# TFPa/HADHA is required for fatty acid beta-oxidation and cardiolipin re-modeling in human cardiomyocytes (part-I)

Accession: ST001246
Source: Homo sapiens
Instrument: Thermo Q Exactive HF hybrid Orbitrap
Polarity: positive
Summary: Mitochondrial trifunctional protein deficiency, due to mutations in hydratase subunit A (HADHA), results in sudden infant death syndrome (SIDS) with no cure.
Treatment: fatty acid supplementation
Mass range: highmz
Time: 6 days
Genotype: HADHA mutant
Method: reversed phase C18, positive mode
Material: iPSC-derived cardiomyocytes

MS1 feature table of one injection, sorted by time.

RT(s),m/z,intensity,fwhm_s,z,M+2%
411,1363.873,6.7e5,4,1,-
411,1264.062,3.8e5,3,1,40
411,1237.103,5.6e5,3,1,35
411,1564.209,4.0e5,3,-,-
412,1565.212,3.8e5,3,-,-
425,1208.176,1.8e6,3,1,38
449,1318.238,1.4e6,3,1,42
450,1292.222,7.8e5,3,1,42
527,1419.933,5.2e5,8,1,39
528,1414.977,5.0e5,8,1,39
528,1397.950,5.0e5,7,1,40
529,1467.926,1.9e6,4,1,46
529,1489.910,1.4e6,4,1,-
529,1490.412,4.7e5,3,2,-
529,1547.868,4.4e5,4,1,86
529,1468.429,4.2e5,4,1,-
529,1493.013,4.1e5,7,1,-
530,1445.946,5.2e6,7,1,44
530,1491.912,6.9e5,5,1,-
531,1423.965,7.6e6,6,1,41
531,1440.992,7.4e6,6,1,42
531,1491.007,1.1e6,6,1,-
531,1492.429,4.6e5,3,2,-
533,1467.007,5.4e7,4,1,43
533,1449.981,5.4e7,4,1,42
533,1471.960,3.7e7,4,1,46
533,1495.948,2.1e6,8,1,-
533,1495.035,9.5e5,3,-,-
533,1488.934,8.5e5,4,-,-
533,1537.083,6.8e5,4,1,48
533,1451.079,5.8e5,3,-,-
533,1467.217,4.9e5,2,1,43
533,1450.188,4.5e5,4,1,46
533,1509.910,4.1e5,8,-,-
533,1473.118,3.9e5,3,-,-
534,1493.940,3.7e6,8,-,-
534,1487.932,9.4e5,4,-,-
534,1496.040,7.1e5,3,-,-
535,1494.444,1.6e6,7,2,-
535,1504.932,7.3e5,8,-,-
